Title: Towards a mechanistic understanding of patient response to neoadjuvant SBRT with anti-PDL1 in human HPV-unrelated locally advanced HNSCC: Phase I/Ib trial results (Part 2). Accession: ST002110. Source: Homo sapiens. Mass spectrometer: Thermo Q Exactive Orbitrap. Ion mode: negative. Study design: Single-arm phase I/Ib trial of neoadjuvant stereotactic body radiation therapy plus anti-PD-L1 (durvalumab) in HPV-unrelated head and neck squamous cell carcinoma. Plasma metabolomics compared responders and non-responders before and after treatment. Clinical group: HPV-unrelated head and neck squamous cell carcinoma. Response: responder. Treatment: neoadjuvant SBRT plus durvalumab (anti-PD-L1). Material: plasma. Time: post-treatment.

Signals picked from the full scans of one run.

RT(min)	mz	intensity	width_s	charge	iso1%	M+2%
0.62	442.962	2.8e5	1	-	-	-
0.63	96.968	2.6e7	2	-	-	-
0.63	146.045	1.0e7	2	1	4	-
0.63	78.957	4.9e6	2	-	-	-
0.63	134.893	1.3e6	1	-	-	-
0.63	326.943	7.8e5	1	-	-	-
0.63	270.960	3.0e6	1	-	-	-
0.63	154.927	2.9e6	1	-	-	-
0.63	248.978	2.9e6	1	-	-	-
0.63	213.001	2.3e6	2	-	-	-
0.63	132.945	1.3e6	1	-	-	-
0.63	328.919	1.1e6	1	-	-	-
0.63	135.029	1.1e6	2	-	-	-
0.63	212.886	1.0e6	1	-	-	-
0.63	272.957	8.8e5	1	-	-	-
0.63	195.050	8.3e5	1	-	-	-
0.63	214.883	6.8e5	1	-	-	-
0.63	330.916	6.7e5	1	-	-	-
0.63	134.942	5.0e5	1	-	-	-
0.63	160.841	4.8e5	1	-	-	-
0.63	199.968	4.6e5	2	-	-	-
0.63	105.018	3.7e5	2	-	-	-
0.63	196.842	3.5e5	2	-	-	-
0.63	296.038	3.2e5	2	-	-	-
0.64	268.801	1.1e7	1	-	-	-
0.64	270.798	7.1e6	1	-	-	-
0.64	266.804	6.8e6	1	-	-	-
0.64	150.885	4.8e6	2	-	-	-
0.64	152.882	4.4e6	2	-	-	-
0.64	210.842	2.9e6	1	-	-	-
0.64	208.844	2.2e6	1	-	-	-
0.64	234.868	6.8e5	1	-	-	-
0.64	163.839	6.5e5	1	-	-	-
0.64	165.836	6.2e5	1	-	-	-
0.64	225.986	3.6e5	1	-	-	-
0.64	164.956	2.5e5	3	-	-	-
0.64	92.926	4.6e7	2	-	-	-
0.64	94.924	3.2e7	2	-	-	-
0.64	96.921	5.6e6	1	-	-	-
0.64	288.778	2.7e6	2	-	-	-
0.64	272.795	2.2e6	1	-	-	-
0.64	138.874	1.8e6	2	-	-	-
0.64	154.880	1.4e6	2	-	-	-
0.64	292.845	1.1e6	1	-	-	-
0.64	278.829	9.4e5	1	-	-	-
0.64	290.775	8.1e5	2	-	-	-
0.64	290.848	7.9e5	1	-	-	-
0.64	276.832	6.3e5	1	-	-	-
0.65	89.023	3.3e8	2	1	3	1
0.65	201.037	7.4e7	1	1	6	1
0.65	146.982	4.5e7	1	1	3	33
0.65	80.915	1.8e7	1	-	-	-
0.65	78.917	1.6e7	1	-	-	-
0.65	145.049	6.7e6	1	-	-	-
0.65	102.955	6.0e6	2	-	-	-
0.65	190.932	1.8e6	1	-	-	-
0.65	136.876	1.6e6	1	-	-	-
0.65	192.930	1.6e6	1	-	-	-
0.65	204.941	1.3e6	1	-	-	-
0.65	258.996	1.3e6	1	-	-	-
0.65	286.945	1.1e6	1	-	-	-
0.65	185.993	9.7e5	1	-	-	-
0.65	272.929	9.6e5	1	-	-	-
0.65	344.903	9.0e5	1	-	-	-
0.65	314.893	7.5e5	1	-	-	-
0.65	288.942	6.6e5	1	-	-	-
0.65	302.874	6.3e5	1	-	-	-
0.65	300.877	6.1e5	1	-	-	-
0.65	316.890	6.1e5	1	-	-	-
0.65	287.052	4.7e5	1	-	-	-
0.65	256.934	4.4e5	2	-	-	-
0.65	242.918	4.3e5	1	-	-	-
0.65	260.992	3.3e5	3	-	-	-
0.65	161.993	3.3e5	1	-	-	-
0.65	340.916	2.5e5	1	-	-	-
0.65	171.026	2.1e7	2	1	5	1
0.65	157.011	1.2e7	1	1	5	-
0.65	116.971	1.2e7	2	1	2	34
0.65	128.034	7.0e6	1	1	4	-
0.65	199.022	4.1e6	1	-	-	-
0.65	104.952	2.1e6	2	-	-	-
0.65	283.041	1.5e6	1	-	-	-
0.65	310.989	1.3e6	1	-	-	-
0.65	280.978	1.2e6	2	-	-	-
0.65	365.044	1.2e6	1	-	-	-
0.65	239.015	1.1e6	2	-	-	-
0.65	240.049	1.1e6	1	-	-	-
0.65	144.966	9.9e5	1	-	-	-
0.65	392.992	9.7e5	1	-	-	-
0.65	351.028	8.8e5	1	-	-	-
0.65	296.973	8.6e5	1	-	-	-
0.65	266.963	8.5e5	2	-	-	-
0.65	200.053	8.2e5	1	-	-	-
0.65	378.976	8.1e5	1	-	-	-
0.65	257.075	7.3e5	1	-	-	-
0.65	203.020	7.3e5	1	-	-	-
0.65	338.937	7.2e5	1	-	-	-
0.65	269.025	7.2e5	1	-	-	-
0.65	228.986	6.9e5	1	-	-	-
0.65	307.002	5.9e5	1	-	-	-
0.65	433.031	5.8e5	1	-	-	-
0.65	282.958	5.6e5	2	-	-	-
0.65	324.921	5.0e5	2	-	-	-
0.65	158.006	4.8e5	1	-	-	-
0.65	340.934	4.6e5	1	-	-	-
0.65	460.979	4.3e5	1	-	-	-
0.65	280.989	4.3e5	3	-	-	-
0.65	364.961	4.2e5	1	-	-	-
0.65	184.959	4.0e5	2	-	-	-
0.65	326.918	3.9e5	1	-	-	-
0.65	258.931	3.7e5	2	-	-	-
0.65	145.998	3.5e5	1	-	-	-
0.65	406.924	3.0e5	1	-	-	-
0.65	298.971	3.0e5	1	-	-	-
0.65	422.937	3.0e5	1	-	-	-
0.65	252.947	2.9e5	1	-	-	-
0.65	420.940	2.7e5	1	-	-	-
0.65	224.999	2.5e5	1	-	-	-
0.66	87.007	1.8e7	1	1	3	-
0.66	145.061	4.7e6	2	1	5	-
0.66	215.032	4.2e6	2	1	7	34
0.66	269.088	3.6e6	1	1	10	-
0.66	253.030	1.8e6	2	-	-	-
0.66	124.006	1.8e6	2	-	-	-
0.66	335.033	1.8e6	1	-	-	-
0.66	215.053	1.5e6	1	-	-	-
0.66	169.011	1.4e6	2	-	-	-
0.66	321.018	1.3e6	1	-	-	-
0.66	417.037	1.1e6	2	-	-	-
0.66	403.021	1.0e6	1	-	-	-
0.66	362.982	9.7e5	2	-	-	-
0.66	348.966	7.7e5	2	-	-	-
0.66	295.004	7.1e5	4	-	-	-
0.66	499.040	5.8e5	1	-	-	-
0.66	198.975	5.6e5	2	-	-	-
0.66	104.034	5.6e5	2	-	-	-
0.66	160.997	5.2e5	1	-	-	-
0.66	154.995	5.2e5	1	-	-	-
0.66	444.984	5.2e5	1	-	-	-
0.66	430.969	4.6e5	2	-	-	-
0.66	98.023	4.4e5	4	-	-	-
0.66	485.024	4.3e5	1	-	-	-
0.66	186.037	4.2e5	2	-	-	-
0.66	334.950	3.8e5	2	-	-	-
0.66	282.975	3.6e5	2	-	-	-
0.66	213.048	3.6e5	2	-	-	-
0.66	474.995	3.6e5	1	-	-	-
0.66	271.103	3.3e5	1	-	-	-
0.66	210.037	3.2e5	1	-	-	-
0.66	100.998	3.2e5	3	-	-	-
0.66	364.978	3.0e5	2	-	-	-
0.66	230.064	2.7e5	1	-	-	-
0.66	389.005	2.6e5	2	-	-	-
0.66	167.020	1.7e7	1	1	5	-
0.66	103.039	1.6e7	1	1	4	-
0.66	179.055	4.9e6	2	1	6	-
0.66	387.026	3.5e6	2	-	-	-
0.66	181.071	2.5e6	2	-	-	-
0.66	185.042	2.4e6	1	-	-	-
0.66	88.039	1.7e6	2	-	-	-
0.66	101.023	1.3e6	2	-	-	-
0.66	225.061	8.9e5	2	-	-	-
0.66	113.023	8.6e5	2	-	-	-
0.66	119.034	8.5e5	2	-	-	-
0.66	170.042	8.5e5	1	-	-	-
0.66	71.012	8.3e5	2	-	-	-
0.66	74.023	8.2e5	2	-	-	-
0.66	161.044	7.6e5	2	-	-	-
0.66	227.064	7.0e5	2	-	-	-
0.66	143.034	6.4e5	2	-	-	-
0.66	156.027	6.1e5	1	-	-	-
0.66	239.077	5.7e5	2	-	-	-
0.66	118.050	4.8e5	2	-	-	-
0.66	217.048	3.4e5	1	-	-	-
0.66	512.971	3.3e5	1	-	-	-
0.66	131.081	3.2e5	2	-	-	-
0.66	526.987	3.0e5	1	-	-	-
0.66	581.043	2.9e5	1	-	-	-
0.66	349.049	2.8e5	1	-	-	-
0.66	567.027	2.8e5	1	-	-	-
0.66	224.023	2.6e5	2	-	-	-
0.67	469.029	1.5e6	2	1	16	-
0.67	455.013	1.5e6	2	-	-	-
0.67	537.016	8.6e5	2	-	-	-
0.67	551.032	7.8e5	2	-	-	-
0.67	619.019	4.7e5	1	-	-	-
0.67	115.050	4.0e5	3	-	-	-
0.67	633.035	3.7e5	2	-	-	-
0.67	426.982	3.1e5	2	-	-	-
0.67	605.004	3.0e5	1	-	-	-
0.68	114.055	3.5e6	1	-	-	-
0.68	196.058	1.0e6	1	-	-	-
0.68	154.061	8.3e5	2	-	-	-
0.68	182.042	4.9e5	1	-	-	-
0.68	197.031	2.7e6	1	-	-	-
0.68	209.066	2.6e5	1	-	-	-
0.69	126.903	6.0e8	1	-	-	-
0.69	440.860	6.1e7	1	1	11	1
0.69	568.772	5.3e7	1	1	11	1
0.69	203.092	3.5e7	1	1	9	1
0.69	321.041	2.7e7	1	1	10	4
0.69	151.025	2.7e7	1	1	5	-
0.69	694.765	2.2e7	1	1	13	2
0.69	251.013	1.8e7	1	1	9	4
0.69	526.761	1.6e7	1	1	8	-
0.69	398.849	1.6e7	1	1	8	-
0.69	167.027	1.4e7	1	1	7	4
0.69	680.749	1.3e7	1	1	10	-
0.69	353.067	1.1e7	1	1	12	3
0.69	312.948	8.6e6	1	1	9	-
0.69	130.086	8.2e6	1	1	7	-
0.69	277.051	7.3e6	1	1	10	5
0.69	458.870	7.1e6	1	1	12	-
0.69	207.023	6.0e6	1	1	8	-
0.69	116.070	5.6e6	1	1	6	-
0.69	276.799	5.6e6	1	-	-	-
0.69	586.783	4.7e6	1	1	10	-
0.69	129.054	4.2e6	1	1	8	-
0.69	309.077	3.4e6	1	-	-	-
0.69	143.002	3.2e6	1	-	-	-
0.69	472.886	2.7e6	1	1	10	-
0.69	198.074	2.6e6	1	1	9	-
0.69	180.066	2.5e6	1	-	-	-
0.69	233.061	2.4e6	1	-	-	-
0.69	716.747	2.4e6	2	1	18	-
0.69	117.054	2.2e6	1	1	7	-
0.69	285.095	2.0e6	1	1	11	-
0.69	612.762	1.9e6	1	-	-	-
0.69	115.039	1.9e6	1	-	-	-
0.69	212.001	1.7e6	1	-	-	-
0.69	798.750	1.5e6	2	1	16	-
0.69	83.049	1.5e6	1	-	-	-
0.69	212.090	1.4e6	1	-	-	-
0.69	112.050	1.4e6	1	-	-	-
0.69	168.052	1.4e6	1	-	-	-
0.69	535.025	1.3e6	1	1	17	-
0.69	208.907	1.2e6	1	-	-	-
0.69	243.062	1.1e6	1	-	-	-
0.69	776.768	1.1e6	2	1	18	-
0.69	168.011	1.1e6	1	-	-	-
0.69	670.721	1.1e6	1	-	-	-
0.69	226.017	1.0e6	1	-	-	-
0.69	184.058	1.0e6	1	-	-	-
0.69	475.004	1.0e6	1	-	-	-
0.69	343.023	1.0e6	1	-	-	-
0.69	271.080	1.0e6	1	-	-	-
0.69	634.744	9.8e5	1	-	-	-
0.69	784.735	9.2e5	2	1	22	-
0.69	178.043	8.8e5	1	-	-	-
0.69	263.103	8.6e5	1	-	-	-
0.69	702.731	8.3e5	2	1	22	-
0.69	285.071	8.0e5	1	2	21	-
0.69	267.073	7.6e5	1	-	-	-
0.69	178.050	7.6e5	1	-	-	-
0.69	229.035	7.4e5	1	-	-	-
0.69	194.891	7.3e5	1	-	-	-
0.69	130.973	7.1e5	1	-	-	-
0.69	163.032	7.0e5	1	-	-	-
0.69	462.842	6.6e5	1	-	-	-
0.69	792.825	6.6e5	1	-	-	-
0.69	121.028	6.6e5	2	-	-	-
0.69	762.753	6.5e5	2	-	-	-
0.69	237.033	6.3e5	1	-	-	-
0.69	131.070	6.0e5	1	-	-	-
0.69	133.039	6.0e5	1	-	-	-
0.69	521.009	5.9e5	1	-	-	-
0.69	140.045	5.8e5	1	-	-	-
0.69	426.958	5.2e5	1	-	-	-
0.69	375.049	5.1e5	1	-	-	-
0.69	496.986	5.1e5	2	-	-	-
0.69	486.865	5.0e5	1	-	-	-
0.69	242.903	4.8e5	1	-	-	-
0.69	557.007	4.7e5	2	-	-	-
0.69	409.033	4.7e5	1	-	-	-
0.69	672.718	4.6e5	1	-	-	-
0.69	223.082	4.6e5	1	-	-	-
0.69	724.775	4.5e5	1	-	-	-
0.69	152.022	4.3e5	1	-	-	-
0.69	283.068	4.3e5	1	-	-	-
0.69	187.097	4.1e5	1	-	-	-
0.69	365.005	4.1e5	1	-	-	-
0.69	650.775	4.0e5	1	-	-	-
0.69	182.027	3.9e5	1	-	-	-
0.69	481.886	3.9e5	1	-	-	-
0.69	233.029	3.8e5	2	-	-	-
0.69	150.001	3.7e5	1	-	-	-
0.69	246.074	3.6e5	2	-	-	-
0.69	232.058	3.4e5	1	-	-	-
0.69	770.719	3.4e5	2	-	-	-
0.69	197.042	3.4e5	1	-	-	-
0.69	183.042	3.4e5	1	-	-	-
0.69	219.013	3.3e5	1	-	-	-
0.69	367.098	3.3e5	1	-	-	-
0.69	590.753	3.2e5	1	-	-	-
0.69	272.995	3.2e5	1	-	-	-
0.69	199.058	3.1e5	1	-	-	-
0.69	238.077	3.1e5	1	-	-	-
0.69	542.992	3.0e5	2	-	-	-
0.69	748.737	2.9e5	2	-	-	-
0.69	122.034	2.7e5	1	-	-	-
0.69	348.065	2.5e5	1	-	-	-
0.69	880.753	2.7e5	3	1	28	-
0.70	866.738	3.3e5	3	-	-	-
0.70	164.071	1.1e6	2	1	6	-
0.71	141.016	4.2e7	7	1	4	1
0.71	127.000	2.2e7	7	1	3	1
0.71	305.023	4.9e6	4	1	9	2
0.71	291.007	4.4e6	4	1	7	2
0.71	373.010	3.8e6	4	1	10	2
0.71	223.019	3.8e6	4	-	-	-
0.71	387.026	3.2e6	4	1	10	2
0.71	209.004	2.5e6	4	1	5	1
0.71	358.995	2.4e6	4	1	8	2
0.71	455.013	2.1e6	4	1	12	2
0.71	469.029	1.6e6	3	-	-	-
0.71	440.998	1.4e6	4	1	11	4
0.71	537.016	1.3e6	3	1	15	4
0.71	523.001	1.2e6	4	1	12	4
0.71	96.968	1.0e6	5	-	-	-
0.71	551.032	8.9e5	3	1	11	-
0.71	619.020	7.6e5	3	1	14	-
0.71	605.004	7.1e5	4	1	16	-
0.71	687.007	4.8e5	4	1	19	-
0.71	590.988	4.7e5	4	-	-	-
0.71	701.023	4.4e5	3	1	20	-
0.71	672.992	3.7e5	3	-	-	-
0.71	97.039	3.7e5	9	-	-	-
0.71	145.097	2.9e5	8	-	-	-
0.74	187.006	3.6e5	4	1	9	-
0.75	276.992	2.5e6	5	1	6	-
0.75	112.984	6.1e6	7	1	2	1
0.75	344.979	1.4e6	5	1	8	-
0.75	262.976	1.2e6	5	1	7	-
0.75	194.988	1.1e6	5	1	5	-
0.75	426.982	9.2e5	5	1	9	-
0.75	508.985	7.5e5	4	1	13	-
0.75	330.963	6.0e5	3	1	6	-
0.75	494.970	4.8e5	4	1	11	-
0.75	412.966	4.4e5	5	1	9	-
0.75	248.960	3.8e5	3	-	-	-
0.75	576.973	3.4e5	4	1	11	-
0.75	180.972	3.4e5	5	-	-	-
0.75	658.976	2.7e5	4	1	18	-
0.75	480.954	2.5e5	2	-	-	-
0.77	331.000	2.5e5	3	-	-	-
0.78	316.984	2.5e5	4	1	9	-
0.79	203.092	4.0e6	3	1	9	1
0.79	83.049	3.3e5	3	-	-	-
0.79	271.080	2.7e5	2	1	11	-
0.79	99.005	6.8e5	5	1	2	-
0.80	218.949	6.7e5	4	1	3	-
0.80	232.965	4.1e5	4	-	-	-
0.80	258.942	2.6e5	4	-	-	-
0.80	286.937	2.6e5	3	-	-	-
0.81	84.989	5.4e5	8	-	-	-
0.81	166.993	3.1e5	5	-	-	-
0.81	152.977	2.8e5	5	-	-	-
0.82	190.954	5.5e5	5	1	2	-
0.84	162.959	5.2e5	4	-	-	-
0.84	228.931	3.2e5	4	-	-	-
0.86	100.998	2.9e5	6	-	-	-
0.87	180.066	5.6e5	2	1	9	-
0.87	134.893	2.9e5	7	-	-	-
0.88	151.025	3.6e6	3	1	5	1
0.88	130.086	3.5e6	3	1	7	-
0.89	187.097	3.4e5	3	1	10	-
0.91	130.973	1.8e6	4	1	3	9
0.93	696.745	4.9e5	9	-	-	-
0.93	634.744	4.2e5	9	1	12	-
1.02	126.903	4.4e7	5	-	-	-
1.02	440.860	3.9e6	3	1	11	1
1.02	568.772	3.5e6	3	1	11	1
1.02	398.849	1.2e6	3	1	7	-
1.02	526.761	1.1e6	3	1	8	-
1.02	680.750	8.0e5	5	1	11	-
1.02	380.714	7.9e5	2	-	-	-
1.02	312.948	6.0e5	3	1	11	-
1.02	458.871	4.5e5	3	1	11	-
1.02	276.799	3.0e5	10	-	-	-
1.02	586.783	2.5e5	3	1	12	-
1.09	160.976	3.1e5	40	-	-	-
1.14	146.960	5.2e5	41	-	-	-
1.17	92.024	2.8e5	49	-	-	-
1.19	129.054	3.2e5	17	-	-	-
1.33	203.092	2.3e6	9	1	10	1
1.33	164.071	6.9e5	16	1	9	-
1.38	74.023	2.7e5	45	-	-	-
1.38	85.003	2.4e5	43	1	2	-
1.39	134.893	3.1e5	36	-	-	-
1.66	115.050	5.2e5	42	-	-	-
1.70	174.955	1.5e6	39	1	3	1
1.70	188.971	1.2e6	41	1	4	1
1.70	112.984	8.8e5	9	-	-	-
1.70	98.023	4.2e5	46	-	-	-
1.70	113.034	4.0e5	45	1	4	-
1.70	75.007	2.8e5	54	-	-	-
1.73	251.013	2.4e7	1	1	10	5
1.73	167.027	1.8e7	1	1	7	5
1.73	207.023	8.5e6	1	1	9	4
1.73	143.002	4.8e6	1	1	3	4
